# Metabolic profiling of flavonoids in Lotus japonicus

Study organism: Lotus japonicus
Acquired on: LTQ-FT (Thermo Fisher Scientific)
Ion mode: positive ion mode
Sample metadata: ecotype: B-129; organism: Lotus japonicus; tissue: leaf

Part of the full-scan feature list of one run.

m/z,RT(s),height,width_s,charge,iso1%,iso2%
266.232,673,1.9e4,8,-,-,-
816.984,674,2.3e4,20,-,-,-
423.020,676,3.1e4,2,-,-,-
210.061,677,1.6e4,6,-,-,-
376.038,678,4.1e4,6,-,-,-
377.041,678,2.9e4,3,-,-,-
814.987,679,2.4e4,23,-,-,-
308.021,679,2.4e4,6,-,-,-
404.034,679,2.1e4,11,-,-,-
807.061,679,2.0e4,12,-,-,-
407.043,679,1.7e4,15,-,-,-
437.974,680,3.7e4,4,-,-,-
266.232,680,1.7e4,7,-,-,-
438.979,681,4.8e4,3,-,-,-
615.035,681,8.1e4,17,1,26,-
380.032,681,2.0e4,24,-,-,-
497.128,683,1.6e4,3,-,-,-
249.206,683,2.5e4,9,-,-,-
266.232,683,1.8e4,4,-,-,-
249.206,687,2.8e4,8,-,-,-
271.190,688,5.2e4,4,-,-,-
1125.632,688,2.7e4,5,-,-,-
1139.607,690,6.2e4,1,1,65,-
381.131,692,2.7e4,3,-,-,-
322.106,693,8.6e4,3,-,-,-
230.989,694,4.4e4,3,-,-,-
287.161,694,3.1e4,3,-,-,-
249.206,695,2.5e4,11,-,-,-
266.232,696,1.9e4,4,-,-,-
609.265,700,8.0e4,3,-,-,-
1124.645,704,9.4e4,6,-,-,-
249.206,706,2.4e4,5,-,-,-
376.038,707,4.0e4,9,-,-,-
1139.602,707,9.3e4,5,1,81,-
810.397,708,4.3e4,2,-,-,-
379.885,710,5.4e4,3,-,-,-
249.206,711,2.5e4,4,-,-,-
249.206,716,2.5e4,8,-,-,-
352.118,718,7.3e4,3,-,-,-
376.038,718,3.8e4,8,-,-,-
378.035,723,4.1e4,17,-,-,-
376.038,723,3.8e4,5,-,-,-
249.206,723,2.3e4,4,-,-,-
1141.611,723,3.1e4,3,-,-,-
380.031,726,3.3e4,8,-,-,-
643.206,727,4.9e4,17,1,27,-
249.206,727,2.4e4,3,-,-,-
681.153,727,2.0e4,16,-,-,-
378.035,728,3.6e4,8,-,-,-
224.187,729,7.4e4,5,-,-,-
376.038,729,4.6e4,10,-,-,-
266.232,731,2.1e4,3,-,-,-
377.039,732,3.1e4,3,-,-,-
570.327,732,2.7e4,10,-,-,-
561.839,732,1.9e4,57,-,-,-
249.206,734,2.7e4,9,-,-,-
379.039,736,2.6e4,3,-,-,-
271.189,737,4.3e4,3,-,-,-
561.839,738,2.0e4,7,-,-,-
266.232,739,1.6e4,4,-,-,-
317.095,740,1.8e4,9,-,-,-
480.113,740,1.7e4,9,-,-,-
1139.562,740,1.0e5,4,-,-,-
376.038,741,4.4e4,8,-,-,-
811.919,742,1.6e4,10,-,-,-
378.035,745,3.7e4,7,-,-,-
609.269,746,9.3e4,5,-,-,-
1140.604,746,7.5e4,3,-,-,-
380.034,747,4.5e4,3,-,-,-
323.108,748,8.6e4,3,-,-,-
1139.611,748,8.2e4,3,-,-,-
249.206,748,2.8e4,7,-,-,-
1142.658,750,1.7e4,94,-,-,-
379.890,752,5.2e4,3,-,-,-
333.062,752,3.3e4,3,-,-,-
324.107,752,9.1e4,3,-,-,-
249.206,753,2.3e4,4,-,-,-
266.232,754,1.7e4,6,-,-,-
378.035,756,3.3e4,3,-,-,-
324.102,757,2.9e4,8,-,-,-
317.095,757,1.8e4,7,-,-,-
333.054,757,5.8e4,3,-,-,-
266.232,758,1.8e4,4,-,-,-
376.038,758,4.2e4,15,-,-,-
681.153,758,3.9e4,14,-,-,-
469.160,758,2.9e4,10,-,-,-
321.603,758,1.7e4,10,-,-,-
480.113,760,2.6e4,11,1,20,-
645.202,760,1.9e4,12,-,-,-
569.827,760,1.7e4,279,-,-,-
249.206,761,1.8e4,5,-,-,-
507.106,763,2.4e4,15,-,-,-
249.206,764,2.4e4,3,-,-,-
266.232,765,1.8e4,4,-,-,-
1140.654,767,1.1e5,270,-,-,-
380.031,768,4.3e4,3,-,-,-
249.206,768,2.5e4,4,-,-,-
249.206,772,2.5e4,9,-,-,-
380.032,774,4.1e4,4,-,-,-
378.035,778,4.2e4,16,-,-,-
609.271,779,8.3e4,3,-,-,-
498.102,780,4.1e4,5,-,-,-
376.038,780,4.8e4,20,-,-,-
349.991,781,2.2e4,2,-,-,-
1140.611,782,4.9e4,5,-,-,-
249.206,782,2.4e4,3,-,-,-
483.065,783,2.9e4,11,-,-,-
376.038,785,5.2e4,6,1,20,-
249.206,786,2.6e4,4,-,-,-
266.232,789,2.1e4,8,-,-,-
344.154,790,2.1e4,2,-,-,-
562.341,791,1.7e4,84,-,-,-
322.108,793,4.1e4,3,-,-,-
249.206,794,2.8e4,9,-,-,-
266.232,795,2.1e4,5,-,-,-
1139.610,796,1.1e5,2,1,51,-
322.108,796,4.1e4,3,-,-,-
570.310,796,2.6e4,4,-,-,-
380.033,797,4.6e4,3,-,-,-
376.038,799,5.2e4,55,-,-,-
483.065,801,3.4e4,13,-,-,-
561.839,801,2.3e4,64,-,-,-
1120.728,801,2.3e4,90,-,-,-
249.206,802,2.9e4,5,-,-,-
266.232,802,2.1e4,5,-,-,-
266.232,805,2.0e4,4,-,-,-
610.276,806,7.7e4,4,-,-,-
322.104,807,2.9e4,3,-,-,-
249.206,807,2.9e4,13,-,-,-
1139.604,808,1.0e5,5,-,-,-
551.352,810,4.2e4,10,-,-,-
266.232,813,2.2e4,11,-,-,-
1123.639,814,1.1e5,3,-,-,-
609.272,814,9.2e4,3,-,-,-
378.035,817,3.6e4,8,-,-,-
561.839,818,2.5e4,12,-,-,-
249.206,819,2.2e4,6,-,-,-
378.035,822,3.9e4,8,-,-,-
814.987,823,2.8e4,38,1,32,94
249.206,824,2.5e4,5,-,-,-
266.232,824,1.7e4,4,-,-,-
287.161,826,2.2e4,4,-,-,-
266.232,831,1.7e4,5,-,-,-
379.039,831,3.1e4,3,-,-,-
249.206,835,2.5e4,3,-,-,-
378.035,837,3.4e4,4,-,-,-
1123.639,839,2.6e4,6,-,-,-
1140.616,840,6.1e4,2,-,-,-
249.206,840,2.6e4,6,-,-,-
270.155,840,1.9e4,8,-,-,-
810.390,842,5.2e4,5,-,-,-
249.206,843,2.8e4,3,-,-,-
249.206,847,2.6e4,6,-,-,-
266.232,848,1.8e4,5,-,-,-
1125.621,848,4.7e4,6,-,-,-
207.158,852,9.0e4,3,-,-,-
269.106,852,3.0e4,3,-,-,-
378.035,852,3.9e4,14,1,22,-
266.232,852,1.9e4,7,-,-,-
810.393,854,4.0e4,3,-,-,-
271.186,855,8.8e4,3,-,-,-
1140.607,855,6.5e4,3,-,-,-
271.186,859,9.1e4,4,-,-,-
1125.633,859,4.5e4,4,-,-,-
377.041,859,3.1e4,3,-,-,-
378.035,859,4.0e4,11,-,-,-
379.883,860,2.8e4,2,-,-,-
287.164,860,2.8e4,3,-,-,-
561.839,864,3.0e4,45,1,26,-
249.206,864,2.7e4,8,-,-,-
266.232,864,2.0e4,8,-,-,-
376.038,866,4.5e4,33,-,-,-
609.251,868,7.9e4,4,-,-,-
1140.615,869,6.8e4,3,-,-,-
321.099,870,5.4e4,4,-,-,-
266.232,871,1.9e4,9,-,-,-
378.035,873,4.0e4,20,-,-,-
249.206,873,3.2e4,5,-,-,-
321.600,874,2.2e4,4,-,-,-
642.193,877,6.6e4,9,-,-,-
810.387,877,5.4e4,3,-,-,-
321.600,878,3.1e4,5,-,-,-
249.206,878,2.4e4,4,-,-,-
643.186,879,2.2e4,11,-,-,-
679.138,879,1.9e4,15,-,-,-
642.181,880,5.4e4,3,-,-,-
249.206,882,2.9e4,6,-,-,-
561.839,882,2.3e4,8,-,-,-
1139.586,886,9.7e4,5,-,-,-
496.123,886,3.3e4,8,-,-,-
266.232,886,2.2e4,11,-,-,-
379.883,887,3.5e4,4,-,-,-
249.206,887,2.7e4,6,-,-,-
378.035,889,3.7e4,3,-,-,-
379.888,891,4.4e4,2,-,-,-
810.395,894,5.2e4,4,-,-,-
287.161,894,3.5e4,3,-,-,-
266.232,895,1.8e4,8,-,-,-
551.344,896,2.4e4,3,-,-,-
378.035,897,4.2e4,8,-,-,-
249.206,897,2.8e4,10,-,-,-
376.038,898,4.2e4,34,-,-,-
270.154,898,1.6e4,5,-,-,-
378.035,899,4.2e4,6,-,-,-
1141.657,901,4.4e4,297,-,-,-
816.984,902,3.7e4,15,-,-,-
270.154,902,2.3e4,5,-,-,-
377.039,903,2.9e4,3,-,-,-
284.099,904,5.3e4,3,-,-,-
249.206,905,2.4e4,7,-,-,-
284.101,907,6.6e4,3,-,-,-
266.232,908,2.6e4,5,-,-,-
609.266,909,1.0e5,3,-,-,-
642.184,909,5.9e4,3,-,-,-
321.600,911,6.0e4,6,-,-,-
284.099,911,2.7e4,5,-,-,-
266.232,912,2.1e4,7,-,-,-
643.186,913,5.2e4,7,1,25,-
320.596,913,5.0e4,7,-,-,-
322.097,913,2.7e4,6,-,-,-
663.172,913,2.5e4,9,-,-,-
320.593,913,2.0e4,9,2,43,-
1281.371,913,1.7e4,7,-,-,-
453.159,913,1.6e4,7,-,-,-
1139.575,914,7.1e4,2,-,-,-
376.038,914,4.6e4,43,-,-,-
679.138,915,5.8e4,7,-,-,-
284.099,915,3.5e4,7,-,-,-
810.388,917,3.6e4,4,-,-,-
387.049,917,3.4e4,3,-,-,-
1139.577,919,8.2e4,4,-,-,-
378.035,921,4.3e4,20,-,-,-
266.232,921,2.8e4,7,-,-,-
266.232,924,2.0e4,4,-,-,-
810.389,924,3.3e4,3,-,-,-
378.035,926,3.8e4,4,1,21,-
249.206,927,3.0e4,6,-,-,-
810.387,929,4.0e4,5,-,-,-
235.183,934,9.7e4,3,-,-,-
266.232,935,2.3e4,9,-,-,-
249.206,937,2.9e4,5,-,-,-
295.149,938,4.0e4,3,-,-,-
266.232,940,2.1e4,8,-,-,-
249.206,942,2.8e4,9,-,-,-
818.982,942,2.0e4,30,-,-,-
295.152,942,2.8e4,4,-,-,-
814.966,946,1.7e4,5,-,-,-
266.232,946,2.1e4,2,-,-,-
378.035,949,3.8e4,10,-,-,-
377.040,950,2.8e4,3,-,-,-
570.332,950,2.1e4,2,-,-,-
1118.679,952,2.1e4,8,-,-,-
295.150,952,1.6e4,9,-,-,-
249.206,953,2.8e4,10,-,-,-
378.035,954,3.9e4,6,1,20,35
1139.611,954,6.6e4,2,-,-,-
271.189,960,7.8e4,3,-,-,-
378.035,961,3.9e4,6,-,-,-
266.232,962,2.3e4,4,-,-,-
249.206,964,3.2e4,9,-,-,-
1139.606,965,8.1e4,3,-,-,-
810.395,965,5.8e4,3,-,-,-
1141.611,965,2.1e4,3,-,-,-
376.038,965,4.2e4,14,-,-,-
378.035,966,3.9e4,11,1,16,-
540.615,969,1.9e4,2,-,-,-
570.325,970,3.2e4,3,-,-,-
376.038,972,4.0e4,8,-,-,-
249.206,975,2.9e4,7,-,-,-
380.032,976,1.6e4,25,-,-,-
376.038,978,4.3e4,4,-,-,-
816.962,981,1.7e4,2,-,-,-
378.035,981,3.9e4,9,-,-,-
266.232,981,2.1e4,8,-,-,-
376.038,982,4.1e4,5,-,-,-
249.206,982,2.9e4,10,-,-,-
1125.640,985,6.1e4,4,-,-,-
611.285,985,1.9e4,4,-,-,-
266.232,985,2.1e4,5,-,-,-
561.831,985,1.6e4,32,-,-,-
514.192,987,5.6e4,8,-,-,-
286.069,987,1.9e4,7,-,-,-
265.139,988,6.9e4,11,-,-,-
517.200,988,3.0e4,10,-,-,-
637.744,988,2.6e4,8,2,67,-
522.178,988,2.4e4,8,2,38,-
495.218,988,2.2e4,8,-,-,-
561.839,989,4.0e4,122,1,23,-
390.639,989,2.8e4,8,-,-,-
514.693,989,2.4e4,8,-,-,-
249.206,990,2.8e4,8,1,20,-
378.035,991,4.1e4,14,-,-,-
1139.605,991,6.0e4,5,-,-,-
818.981,992,2.2e4,37,-,-,-
814.987,993,3.3e4,40,-,-,-
816.984,994,3.3e4,41,1,41,-
266.232,994,2.3e4,7,-,-,-
249.206,1001,3.0e4,6,-,-,-
266.232,1001,2.1e4,8,-,-,-
1125.637,1001,5.5e4,3,-,-,-
380.031,1002,4.6e4,3,-,-,-
378.035,1004,4.5e4,10,-,-,-
377.039,1005,2.7e4,3,-,-,-
266.232,1006,2.2e4,5,-,-,-
1189.803,1008,1.6e4,8,-,-,-
266.232,1009,2.2e4,5,-,-,-
1188.800,1010,1.8e4,8,-,-,-
249.206,1011,2.5e4,8,-,-,-
271.190,1012,9.5e4,3,-,-,-
376.038,1012,4.3e4,41,-,-,-
378.035,1013,4.1e4,5,-,-,-
207.161,1015,8.7e4,4,-,-,-
377.040,1015,3.5e4,3,-,-,-
266.232,1015,2.4e4,4,1,19,-
1139.608,1016,5.8e4,4,-,-,-
380.031,1017,4.1e4,2,-,-,-
378.035,1019,4.3e4,4,-,-,-
570.829,1019,2.9e4,3,-,-,-
266.232,1020,2.1e4,3,-,-,-
378.035,1022,4.2e4,14,-,-,-
570.826,1023,2.6e4,3,-,-,-
266.232,1023,2.3e4,8,-,-,-
249.206,1026,2.6e4,5,-,-,-
1140.606,1031,5.0e4,3,-,-,-
266.232,1033,2.3e4,6,-,-,-
249.206,1034,2.9e4,8,-,-,-
377.042,1034,4.3e4,3,-,-,-
378.035,1038,4.1e4,10,-,-,-
266.232,1038,2.4e4,6,-,-,-
376.038,1038,4.0e4,11,-,-,-
1141.606,1039,1.6e4,3,-,-,-
249.206,1039,3.2e4,6,-,-,-
380.031,1040,5.4e4,2,-,-,-
540.612,1044,2.3e4,4,-,-,-
266.232,1045,2.3e4,6,-,-,-
378.035,1048,4.1e4,7,-,-,-
249.206,1048,2.6e4,4,-,-,-
376.038,1049,4.9e4,5,-,-,-
1140.609,1049,4.5e4,3,-,-,-
266.232,1052,2.8e4,4,-,-,-
378.035,1053,3.8e4,5,-,-,-
810.384,1054,4.4e4,2,-,-,-
376.038,1054,4.2e4,4,-,-,-
287.162,1057,2.5e4,3,-,-,-
249.206,1058,3.2e4,7,-,-,-
266.232,1058,2.4e4,7,-,-,-
1139.597,1061,7.2e4,5,-,-,-
378.035,1061,3.8e4,8,-,-,-
561.839,1061,3.0e4,25,-,-,-
249.206,1065,3.0e4,8,-,-,-
266.232,1065,2.1e4,7,-,-,-
540.615,1065,2.8e4,2,-,-,-
1140.604,1066,5.5e4,5,-,-,-
810.392,1067,4.1e4,3,-,-,-
378.035,1068,3.9e4,6,-,-,-
250.209,1068,2.8e4,4,-,-,-
376.038,1069,4.8e4,25,-,-,-
266.232,1069,2.7e4,4,-,-,-
1125.633,1069,8.2e4,6,-,-,-
810.386,1070,6.3e4,4,-,-,-
811.922,1070,3.0e4,4,-,-,-
271.190,1073,9.5e4,3,-,-,-
249.206,1073,2.5e4,8,-,-,-
284.110,1073,1.9e4,5,-,-,-
279.155,1074,5.8e4,8,-,-,-
380.031,1075,5.4e4,3,-,-,-
379.036,1075,2.6e4,3,-,-,-
266.232,1075,2.3e4,4,-,-,-
300.086,1076,7.0e4,2,-,-,-
545.231,1076,2.4e4,7,-,-,-
411.664,1077,3.9e4,4,-,-,-
1118.681,1077,2.2e4,4,-,-,-
814.987,1077,3.1e4,33,-,-,-
818.981,1077,2.1e4,15,-,-,-
266.232,1081,2.2e4,6,-,-,-
422.932,1082,2.7e4,8,-,-,-
592.304,1083,3.8e4,14,-,-,-
249.206,1083,2.5e4,3,1,21,-
739.878,1084,4.5e4,13,-,-,-
740.128,1084,4.1e4,9,-,-,-
379.036,1084,3.3e4,3,-,-,-
493.755,1084,2.6e4,14,-,-,-
591.903,1085,8.5e4,12,-,-,-
986.167,1085,2.8e4,9,-,-,-
985.498,1085,2.6e4,11,1,60,-
591.702,1086,5.0e4,11,-,-,-
739.376,1086,4.6e4,12,1,47,-
493.253,1086,4.4e4,8,-,-,-
671.329,1086,4.2e4,9,-,-,-
423.076,1086,4.1e4,12,-,-,-
670.928,1086,2.2e4,9,-,-,-
592.504,1086,1.9e4,8,-,-,-
493.420,1087,6.7e4,14,-,-,-
739.627,1087,6.0e4,11,-,-,-
266.232,1087,2.6e4,6,-,-,-
423.219,1087,2.4e4,8,-,-,-
1102.650,1088,4.0e4,3,-,-,-
493.587,1088,5.8e4,11,-,-,-
985.833,1088,3.0e4,10,-,-,-
671.529,1088,1.9e4,14,-,-,-
